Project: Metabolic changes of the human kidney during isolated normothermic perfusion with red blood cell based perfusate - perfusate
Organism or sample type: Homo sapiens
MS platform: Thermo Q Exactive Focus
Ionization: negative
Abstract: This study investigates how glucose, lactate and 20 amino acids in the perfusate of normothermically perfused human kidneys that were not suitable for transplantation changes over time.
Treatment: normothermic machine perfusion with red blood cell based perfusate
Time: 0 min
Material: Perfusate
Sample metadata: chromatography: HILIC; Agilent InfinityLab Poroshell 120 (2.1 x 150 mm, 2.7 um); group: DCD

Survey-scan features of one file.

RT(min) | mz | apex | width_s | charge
23.99 | 162.914 | 9.0e4 | 4 | 1
23.99 | 187.051 | 8.7e4 | 71 | -
23.99 | 89.024 | 5.5e4 | 39 | -
23.99 | 124.984 | 5.2e4 | 23 | -
23.99 | 135.093 | 3.4e4 | 50 | -
23.99 | 221.874 | 3.3e4 | 20 | -
23.99 | 394.868 | 3.0e4 | 29 | -
24.00 | 133.066 | 2.1e5 | 26 | -
24.00 | 114.936 | 1.6e5 | 17 | 1
24.00 | 76.970 | 5.5e4 | 36 | -
24.00 | 147.946 | 4.1e4 | 23 | -
24.00 | 132.923 | 2.9e4 | 32 | -
24.01 | 95.980 | 6.4e4 | 76 | -
24.01 | 123.902 | 6.0e4 | 16 | -
24.01 | 109.041 | 4.5e4 | 41 | -
24.03 | 132.900 | 3.5e4 | 30 | -
24.04 | 217.854 | 2.4e5 | 27 | -
24.04 | 404.014 | 1.9e5 | 30 | -
24.04 | 294.831 | 1.8e5 | 30 | 1
24.04 | 219.175 | 1.7e5 | 75 | -
24.04 | 316.890 | 4.7e4 | 22 | 1
24.04 | 317.779 | 4.7e4 | 21 | -
24.04 | 163.912 | 3.2e4 | 23 | -
24.04 | 248.894 | 3.0e4 | 18 | -
24.04 | 136.892 | 1.8e5 | 29 | -
24.04 | 149.108 | 1.3e5 | 71 | -
24.04 | 86.000 | 1.2e5 | 22 | -
24.04 | 160.935 | 7.9e4 | 30 | -
24.04 | 135.895 | 6.8e4 | 30 | -
24.04 | 158.939 | 6.5e4 | 29 | -
24.04 | 81.046 | 4.0e4 | 65 | -
24.04 | 123.056 | 3.5e4 | 47 | -
24.04 | 159.939 | 3.2e4 | 28 | -
24.05 | 162.914 | 1.2e5 | 5 | -
24.05 | 115.921 | 7.3e4 | 30 | -
24.06 | 214.859 | 1.0e5 | 29 | -
24.08 | 201.906 | 1.0e5 | 30 | -
24.08 | 405.015 | 4.0e4 | 30 | -
24.08 | 218.852 | 5.6e4 | 29 | -
24.10 | 114.934 | 2.6e5 | 29 | 1
24.10 | 118.927 | 1.8e5 | 29 | -
24.11 | 162.914 | 1.2e5 | 7 | -
24.11 | 76.970 | 5.0e4 | 6 | -
24.11 | 101.061 | 4.9e4 | 41 | -
24.12 | 159.919 | 5.3e4 | 23 | -
24.12 | 220.179 | 2.9e4 | 49 | -
24.16 | 316.779 | 1.4e5 | 22 | -
24.16 | 256.846 | 3.3e4 | 25 | -
24.17 | 234.820 | 3.8e4 | 23 | -
24.17 | 96.977 | 3.7e4 | 6 | -
24.19 | 76.970 | 4.8e4 | 5 | -
24.30 | 96.977 | 3.4e4 | 12 | -
24.34 | 76.970 | 4.8e4 | 13 | -
24.41 | 137.024 | 5.6e4 | 6 | -
24.42 | 121.029 | 2.1e5 | 6 | 1
24.42 | 185.061 | 2.0e5 | 5 | 1
24.42 | 213.056 | 1.8e5 | 6 | 1
24.42 | 305.082 | 1.3e5 | 6 | 1
24.42 | 151.040 | 8.8e4 | 6 | 1
24.42 | 197.061 | 3.3e4 | 6 | -
24.42 | 397.108 | 3.2e4 | 6 | 1
24.43 | 229.051 | 8.1e4 | 6 | 1
24.44 | 162.914 | 9.5e4 | 6 | -
24.44 | 87.045 | 5.4e4 | 35 | -
24.44 | 135.045 | 5.1e4 | 6 | -
24.78 | 162.914 | 1.0e5 | 3 | -
24.87 | 141.017 | 2.0e5 | 7 | 1
24.87 | 115.921 | 1.8e5 | 4 | -
24.87 | 256.236 | 1.4e5 | 8 | 1
24.87 | 159.919 | 1.4e5 | 4 | -
24.87 | 82.030 | 1.1e5 | 12 | -
24.87 | 177.908 | 8.8e4 | 6 | -
24.87 | 182.093 | 8.8e4 | 7 | 1
24.87 | 217.854 | 8.5e4 | 4 | -
24.87 | 201.906 | 8.5e4 | 5 | -
24.87 | 163.912 | 8.2e4 | 4 | -
24.87 | 157.123 | 6.7e4 | 8 | -
24.87 | 166.014 | 6.1e4 | 5 | 1
24.87 | 227.202 | 5.8e4 | 12 | -
24.87 | 187.051 | 5.8e4 | 8 | 1
24.87 | 404.014 | 5.6e4 | 6 | 1
24.87 | 212.909 | 5.4e4 | 3 | -
24.87 | 143.108 | 5.3e4 | 8 | -
24.87 | 160.935 | 5.0e4 | 5 | -
24.87 | 165.019 | 4.5e4 | 6 | -
24.87 | 152.035 | 4.5e4 | 8 | -
24.87 | 281.248 | 4.4e4 | 11 | 1
24.87 | 264.968 | 4.4e4 | 4 | -
24.87 | 214.859 | 4.0e4 | 4 | -
24.87 | 89.024 | 3.9e4 | 6 | -
24.87 | 147.946 | 3.9e4 | 4 | -
24.87 | 183.005 | 3.8e4 | 5 | -
24.87 | 241.217 | 3.6e4 | 10 | 1
24.87 | 253.217 | 3.4e4 | 8 | 1
24.87 | 87.045 | 3.1e4 | 6 | -
24.87 | 171.139 | 3.0e4 | 8 | -
24.87 | 227.108 | 3.0e4 | 12 | -
24.88 | 186.104 | 1.7e5 | 6 | 1
24.88 | 272.883 | 1.4e5 | 2 | -
24.88 | 195.906 | 1.2e5 | 2 | 1
24.88 | 232.925 | 9.4e4 | 2 | -
24.88 | 294.831 | 8.9e4 | 3 | 1
24.88 | 235.953 | 6.4e4 | 2 | -
24.88 | 250.892 | 6.1e4 | 3 | -
24.88 | 154.947 | 6.1e4 | 2 | -
24.88 | 232.979 | 5.4e4 | 2 | -
24.88 | 158.072 | 5.0e4 | 7 | -
24.88 | 313.931 | 4.8e4 | 2 | -
24.88 | 200.119 | 4.7e4 | 6 | -
24.88 | 173.957 | 4.5e4 | 2 | -
24.88 | 158.939 | 4.2e4 | 5 | -
24.88 | 192.911 | 4.2e4 | 2 | -
24.88 | 337.906 | 4.2e4 | 3 | -
24.88 | 386.004 | 4.2e4 | 2 | -
24.88 | 149.072 | 3.9e4 | 6 | -
